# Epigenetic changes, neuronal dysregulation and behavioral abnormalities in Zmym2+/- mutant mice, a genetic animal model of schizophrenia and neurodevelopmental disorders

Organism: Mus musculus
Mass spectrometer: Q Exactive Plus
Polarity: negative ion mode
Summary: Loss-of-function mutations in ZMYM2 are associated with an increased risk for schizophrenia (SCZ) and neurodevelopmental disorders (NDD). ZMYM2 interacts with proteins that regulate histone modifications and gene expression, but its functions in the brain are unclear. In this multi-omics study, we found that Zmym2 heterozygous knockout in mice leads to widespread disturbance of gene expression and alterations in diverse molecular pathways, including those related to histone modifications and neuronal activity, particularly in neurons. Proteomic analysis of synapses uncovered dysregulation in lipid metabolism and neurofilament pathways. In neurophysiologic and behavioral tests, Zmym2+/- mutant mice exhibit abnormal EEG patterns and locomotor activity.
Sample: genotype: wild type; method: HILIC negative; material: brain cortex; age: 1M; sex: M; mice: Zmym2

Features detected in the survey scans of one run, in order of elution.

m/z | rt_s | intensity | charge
343.228 | 193 | 7.0e5 | 1
363.075 | 193 | 3.1e5 | -
322.093 | 193 | 2.8e5 | -
309.026 | 193 | 2.8e5 | -
103.055 | 193 | 2.7e5 | -
71.014 | 193 | 1.7e5 | -
374.170 | 193 | 1.5e5 | -
220.009 | 193 | 1.0e6 | -
241.218 | 193 | 9.4e5 | 1
283.114 | 193 | 1.7e5 | -
237.186 | 193 | 1.7e5 | -
239.202 | 193 | 1.6e5 | -
99.009 | 193 | 1.2e5 | -
97.988 | 193 | 9.8e5 | -
249.977 | 193 | 2.8e5 | -
249.971 | 193 | 1.4e5 | -
321.244 | 193 | 1.2e5 | -
90.986 | 194 | 2.4e5 | -
163.868 | 194 | 1.2e5 | -
127.051 | 194 | 7.7e5 | -
94.981 | 194 | 6.0e5 | -
148.049 | 194 | 4.1e5 | -
72.009 | 194 | 2.7e5 | -
135.040 | 194 | 2.6e5 | -
225.186 | 195 | 2.8e5 | -
184.025 | 195 | 1.8e5 | -
319.228 | 195 | 1.3e6 | 1
130.062 | 195 | 2.5e5 | -
127.015 | 195 | 1.5e5 | -
75.009 | 195 | 1.4e5 | -
97.988 | 195 | 1.1e6 | -
285.072 | 195 | 1.6e5 | -
246.075 | 195 | 1.3e5 | -
155.010 | 195 | 1.3e6 | -
228.161 | 196 | 1.3e5 | -
110.976 | 196 | 8.9e5 | -
116.035 | 196 | 1.5e5 | -
174.962 | 196 | 1.4e5 | -
239.040 | 196 | 1.4e5 | -
224.166 | 196 | 1.2e5 | -
94.981 | 197 | 6.3e5 | -
126.003 | 197 | 1.6e5 | -
127.051 | 197 | 1.2e6 | -
97.988 | 197 | 1.1e6 | -
217.035 | 197 | 3.3e5 | -
130.051 | 197 | 3.3e5 | -
188.971 | 197 | 2.6e5 | -
174.097 | 197 | 1.2e5 | -
169.963 | 197 | 1.8e5 | -
136.937 | 197 | 1.6e5 | -
136.007 | 197 | 1.6e5 | -
156.944 | 198 | 6.0e5 | -
200.990 | 198 | 3.7e5 | -
297.244 | 198 | 3.1e5 | 1
299.260 | 198 | 1.5e5 | -
141.017 | 198 | 9.9e5 | -
130.051 | 198 | 6.8e5 | -
94.981 | 198 | 5.9e5 | -
146.966 | 198 | 5.5e5 | -
208.073 | 198 | 2.2e5 | -
233.924 | 198 | 1.6e5 | -
173.093 | 198 | 1.5e6 | -
155.947 | 198 | 9.0e5 | 1
173.958 | 198 | 9.0e5 | -
285.047 | 198 | 3.8e5 | 1
425.095 | 198 | 2.9e5 | -
101.024 | 198 | 1.7e5 | -
232.925 | 198 | 1.0e6 | -
174.955 | 198 | 6.2e5 | -
199.171 | 198 | 3.6e5 | 1
134.000 | 198 | 3.3e5 | -
292.892 | 198 | 3.0e5 | -
128.035 | 198 | 1.4e5 | -
234.922 | 198 | 1.3e5 | -
295.228 | 199 | 2.3e5 | 1
170.960 | 199 | 1.3e5 | -
97.988 | 199 | 1.0e6 | -
253.021 | 199 | 3.5e5 | -
76.970 | 199 | 8.7e5 | -
94.981 | 199 | 6.0e5 | -
279.197 | 199 | 4.8e5 | -
187.973 | 199 | 3.2e5 | 1
394.105 | 200 | 3.1e5 | -
246.940 | 200 | 2.4e5 | -
420.126 | 200 | 1.5e5 | -
127.015 | 200 | 1.3e5 | -
82.954 | 201 | 4.3e5 | -
95.997 | 201 | 3.4e5 | -
128.035 | 201 | 2.0e5 | -
84.951 | 201 | 1.6e5 | -
130.051 | 201 | 1.4e6 | -
349.077 | 201 | 9.0e5 | -
325.033 | 201 | 1.4e5 | -
105.019 | 201 | 1.3e5 | -
170.044 | 202 | 1.9e5 | -
272.065 | 202 | 4.8e5 | 1
139.019 | 202 | 2.0e5 | -
470.105 | 202 | 3.1e5 | -
73.029 | 202 | 2.7e5 | -
161.082 | 202 | 2.2e5 | -
303.050 | 202 | 1.5e5 | -
561.126 | 202 | 1.4e5 | 1
330.070 | 203 | 6.9e5 | 1
94.981 | 203 | 5.8e5 | -
468.105 | 203 | 4.0e5 | -
122.976 | 203 | 3.2e5 | -
89.037 | 203 | 1.2e5 | -
535.154 | 203 | 1.3e6 | 1
267.494 | 203 | 2.6e5 | -
396.104 | 203 | 1.9e5 | -
573.112 | 203 | 1.8e5 | -
378.104 | 203 | 1.4e5 | -
268.071 | 203 | 1.0e6 | -
180.034 | 203 | 2.6e5 | -
638.256 | 203 | 1.7e5 | -
539.143 | 203 | 1.3e5 | -
558.141 | 203 | 3.9e5 | -
266.650 | 203 | 3.8e5 | -
270.065 | 203 | 1.5e5 | -
128.035 | 204 | 2.8e5 | -
75.009 | 204 | 1.3e5 | -
395.101 | 205 | 1.0e6 | -
159.078 | 205 | 3.6e5 | -
350.081 | 205 | 1.6e5 | -
141.067 | 205 | 1.3e5 | -
128.035 | 205 | 3.5e5 | -
157.124 | 205 | 1.4e5 | -
99.008 | 205 | 1.3e5 | -
130.087 | 205 | 3.3e5 | -
100.040 | 205 | 1.2e5 | -
94.981 | 206 | 6.3e5 | -
128.035 | 206 | 3.8e5 | 1
206.013 | 206 | 3.8e5 | -
315.197 | 206 | 3.7e5 | -
167.021 | 206 | 3.3e5 | 1
407.282 | 206 | 2.6e5 | -
335.080 | 206 | 2.6e5 | -
73.030 | 206 | 2.5e5 | -
351.218 | 206 | 2.4e5 | -
233.118 | 206 | 2.3e5 | 1
142.999 | 206 | 1.4e5 | -
75.009 | 206 | 3.7e5 | -
333.208 | 206 | 2.7e5 | 1
117.056 | 206 | 1.6e5 | -
171.103 | 206 | 1.2e5 | -
76.970 | 207 | 8.6e5 | -
114.020 | 207 | 1.6e5 | -
136.937 | 207 | 1.4e5 | -
409.080 | 207 | 5.2e5 | -
352.052 | 207 | 5.2e5 | 1
145.087 | 207 | 2.7e5 | -
122.976 | 207 | 2.5e5 | -
168.014 | 207 | 2.2e5 | -
129.019 | 207 | 2.2e5 | -
155.010 | 207 | 9.4e5 | -
103.004 | 207 | 6.9e5 | -
131.071 | 207 | 2.6e5 | -
116.051 | 208 | 2.1e5 | -
393.067 | 208 | 1.9e5 | 1
159.093 | 208 | 1.4e5 | -
289.056 | 209 | 2.9e5 | -
131.071 | 209 | 3.8e5 | 1
158.912 | 209 | 8.3e5 | 1
259.955 | 210 | 5.7e5 | -
124.007 | 210 | 2.6e5 | -
346.987 | 211 | 5.6e5 | 1
131.071 | 211 | 4.0e5 | -
187.981 | 211 | 1.6e5 | -
115.997 | 211 | 4.7e5 | -
228.997 | 211 | 2.6e5 | 1
113.022 | 211 | 2.4e5 | -
97.988 | 212 | 7.8e5 | -
99.006 | 212 | 1.4e5 | -
85.027 | 212 | 3.3e5 | -
157.012 | 212 | 3.2e5 | -
129.020 | 212 | 1.2e5 | -
73.030 | 212 | 2.8e5 | -
152.003 | 213 | 3.0e5 | -
147.030 | 213 | 1.6e5 | -
160.912 | 213 | 7.7e5 | -
71.050 | 213 | 1.5e5 | -
173.958 | 213 | 6.2e5 | -
115.077 | 213 | 1.8e5 | -
126.003 | 214 | 7.8e5 | -
79.957 | 214 | 6.2e5 | -
76.970 | 214 | 9.0e5 | -
208.985 | 214 | 1.1e6 | 1
173.958 | 214 | 7.6e5 | -
139.985 | 215 | 1.4e6 | -
217.003 | 215 | 7.3e5 | -
189.088 | 215 | 4.0e5 | -
122.976 | 215 | 1.9e5 | -
148.044 | 215 | 1.5e5 | -
264.109 | 215 | 1.2e5 | -
89.024 | 215 | 8.7e5 | -
126.987 | 215 | 3.3e5 | -
142.051 | 215 | 1.5e5 | -
145.014 | 215 | 1.2e5 | -
190.055 | 215 | 9.2e5 | 1
74.025 | 215 | 2.7e5 | -
95.997 | 215 | 2.6e5 | -
271.988 | 215 | 2.2e5 | -
182.046 | 215 | 2.1e5 | -
201.026 | 215 | 1.5e5 | -
126.012 | 215 | 3.1e5 | -
599.321 | 216 | 9.2e5 | 1
169.018 | 216 | 6.4e5 | -
433.297 | 216 | 2.8e5 | -
206.011 | 216 | 2.1e5 | -
103.040 | 216 | 1.5e6 | 1
94.981 | 216 | 1.1e6 | -
127.051 | 216 | 4.8e5 | -
106.981 | 216 | 4.5e5 | -
418.001 | 216 | 2.3e5 | -
133.014 | 216 | 2.0e5 | -
141.980 | 216 | 1.6e5 | -
99.009 | 216 | 1.4e5 | -
96.976 | 216 | 1.3e5 | -
98.025 | 216 | 1.4e5 | -
126.987 | 217 | 6.0e5 | -
453.928 | 217 | 1.4e5 | -
73.030 | 217 | 2.7e5 | -
96.976 | 217 | 1.3e5 | -
619.291 | 217 | 6.3e5 | 1
597.305 | 217 | 1.5e5 | 1
99.009 | 217 | 1.5e5 | -
94.981 | 218 | 1.4e6 | -
109.041 | 218 | 2.7e5 | -
571.290 | 219 | 3.3e5 | 1
228.052 | 219 | 6.1e5 | -
72.009 | 219 | 3.2e5 | -
117.019 | 219 | 1.2e5 | -
176.039 | 219 | 1.8e5 | -
353.234 | 220 | 2.0e5 | -
286.978 | 220 | 1.8e5 | -
125.005 | 220 | 1.5e6 | -
85.030 | 220 | 1.2e5 | -
374.037 | 220 | 5.0e5 | -
81.962 | 220 | 1.7e5 | -
125.866 | 220 | 1.3e5 | -
499.052 | 221 | 1.4e6 | 1
81.953 | 221 | 9.3e5 | -
80.965 | 221 | 5.0e5 | -
749.085 | 221 | 3.4e5 | -
147.066 | 221 | 2.9e5 | -
624.069 | 221 | 5.0e5 | -
626.065 | 221 | 1.9e5 | -
73.116 | 221 | 1.4e5 | -
396.019 | 221 | 1.7e5 | -
137.025 | 221 | 1.4e5 | -
106.981 | 222 | 1.5e6 | -
124.014 | 222 | 1.2e6 | -
123.672 | 222 | 2.2e5 | -
80.957 | 222 | 1.9e5 | -
73.030 | 222 | 3.4e5 | -
190.036 | 222 | 1.7e5 | -
82.030 | 222 | 3.7e5 | -
521.033 | 222 | 1.5e5 | -
173.046 | 222 | 1.2e5 | -
93.973 | 223 | 1.2e5 | -
133.051 | 223 | 5.9e5 | -
98.025 | 223 | 4.3e5 | -
396.128 | 223 | 1.4e5 | -
167.021 | 223 | 1.2e5 | -
124.999 | 223 | 1.3e6 | -
84.046 | 223 | 1.1e6 | -
292.059 | 223 | 1.0e6 | -
146.059 | 223 | 7.4e5 | -
73.115 | 223 | 1.5e5 | -
93.035 | 223 | 1.3e5 | -
155.947 | 223 | 1.3e5 | -
106.981 | 223 | 8.8e5 | -
78.919 | 223 | 4.0e5 | -
97.041 | 223 | 3.0e5 | -
86.025 | 223 | 3.0e5 | -
88.040 | 224 | 1.5e6 | -
123.992 | 224 | 1.2e6 | 1
227.065 | 224 | 5.0e5 | -
80.917 | 224 | 4.6e5 | -
99.056 | 224 | 3.6e5 | -
407.281 | 224 | 1.5e5 | -
98.025 | 224 | 5.2e5 | -
163.040 | 224 | 4.3e5 | -
130.087 | 224 | 3.3e5 | -
107.025 | 224 | 3.0e5 | -
147.066 | 224 | 6.0e5 | -
313.113 | 225 | 9.1e5 | 1
309.113 | 225 | 6.8e5 | -
112.052 | 225 | 5.9e5 | -
97.988 | 225 | 5.7e5 | -
375.951 | 225 | 3.9e5 | 1
78.919 | 225 | 3.1e5 | -
97.041 | 225 | 3.0e5 | -
447.130 | 225 | 2.9e5 | -
273.000 | 225 | 2.7e5 | -
453.928 | 225 | 1.9e5 | -
142.039 | 225 | 1.7e5 | -
167.044 | 225 | 1.5e5 | -
272.008 | 225 | 1.3e5 | -
130.051 | 225 | 1.1e6 | -
181.029 | 225 | 7.5e5 | -
131.083 | 225 | 6.4e5 | -
145.068 | 225 | 4.9e5 | -
418.001 | 225 | 3.2e5 | -
564.999 | 225 | 1.5e5 | -
76.970 | 225 | 3.6e5 | -
145.070 | 225 | 2.2e5 | -
124.999 | 226 | 1.1e6 | -
319.028 | 226 | 1.5e5 | -
174.089 | 226 | 2.3e5 | -
203.020 | 226 | 7.1e5 | -
199.038 | 226 | 2.5e5 | -
257.076 | 226 | 2.3e5 | -
189.004 | 226 | 2.1e5 | -
208.985 | 226 | 5.3e5 | -
246.941 | 226 | 3.6e5 | -
205.018 | 226 | 2.0e5 | -
293.891 | 226 | 1.5e5 | -
292.892 | 227 | 5.6e5 | -
485.132 | 227 | 2.6e5 | -
108.013 | 227 | 1.8e5 | -
370.869 | 227 | 1.6e5 | -
311.902 | 227 | 1.5e5 | -
332.147 | 227 | 1.4e5 | -
94.925 | 227 | 4.5e5 | -
183.963 | 227 | 3.5e5 | -
233.925 | 227 | 1.0e6 | 1
286.912 | 227 | 9.8e5 | -
92.928 | 227 | 8.7e5 | -
234.922 | 227 | 6.3e5 | -
310.903 | 227 | 5.7e5 | -
268.902 | 227 | 3.9e5 | -
164.039 | 227 | 2.5e5 | -
287.912 | 227 | 1.4e5 | -
210.932 | 227 | 1.1e6 | -
181.966 | 227 | 9.5e5 | -
288.909 | 227 | 4.9e5 | -
254.034 | 227 | 4.7e5 | -
252.066 | 227 | 2.0e5 | -
72.943 | 227 | 1.3e5 | -
119.947 | 227 | 1.2e5 | -
209.935 | 228 | 2.5e5 | -
187.109 | 228 | 2.0e5 | -
128.999 | 228 | 4.1e5 | -
171.028 | 228 | 2.8e5 | -
247.014 | 228 | 1.6e5 | -
154.062 | 228 | 3.8e5 | -
217.120 | 228 | 3.3e5 | -
170.834 | 228 | 2.3e5 | -
244.131 | 228 | 2.3e5 | -
380.147 | 228 | 2.2e5 | -
219.846 | 228 | 2.0e5 | -
389.169 | 228 | 1.8e5 | -
257.820 | 228 | 1.6e5 | -
483.189 | 228 | 1.4e5 | -
201.038 | 228 | 7.8e5 | -
164.039 | 228 | 6.1e5 | -
250.094 | 228 | 3.3e5 | -
97.988 | 228 | 3.1e5 | -
488.287 | 228 | 1.4e5 | -
274.141 | 228 | 1.2e5 | -
128.999 | 229 | 8.1e5 | -
159.078 | 229 | 1.6e5 | -
195.811 | 229 | 1.0e6 | -
72.943 | 229 | 6.8e5 | -
129.019 | 229 | 2.5e5 | -
381.085 | 229 | 1.6e5 | -
223.029 | 230 | 6.8e5 | -
155.046 | 230 | 3.5e5 | -
165.838 | 230 | 2.4e5 | -
280.979 | 230 | 1.9e5 | -
283.006 | 230 | 1.9e5 | -
364.913 | 230 | 1.6e5 | -
339.035 | 230 | 1.5e5 | -
269.979 | 230 | 1.4e5 | -
128.999 | 230 | 1.1e6 | -
94.925 | 230 | 1.1e6 | -
130.996 | 230 | 8.1e5 | -
160.062 | 230 | 7.0e5 | -
189.034 | 230 | 4.0e5 | -
325.019 | 230 | 3.8e5 | -
253.021 | 230 | 2.7e5 | -
135.030 | 230 | 2.5e5 | -
72.993 | 230 | 2.2e5 | -
132.993 | 230 | 2.0e5 | -
205.029 | 230 | 1.8e5 | -
163.025 | 230 | 1.6e5 | -
304.946 | 230 | 1.5e5 | -
197.808 | 230 | 1.3e6 | -
134.895 | 230 | 8.3e5 | -
199.805 | 230 | 6.9e5 | -
160.842 | 230 | 4.3e5 | -
116.035 | 230 | 3.4e5 | -
146.983 | 230 | 2.1e5 | -
143.046 | 230 | 1.7e5 | -
201.802 | 230 | 1.5e5 | -
71.014 | 230 | 1.5e6 | -
293.034 | 230 | 1.2e6 | -
321.131 | 230 | 6.0e5 | -
173.093 | 230 | 1.5e5 | -
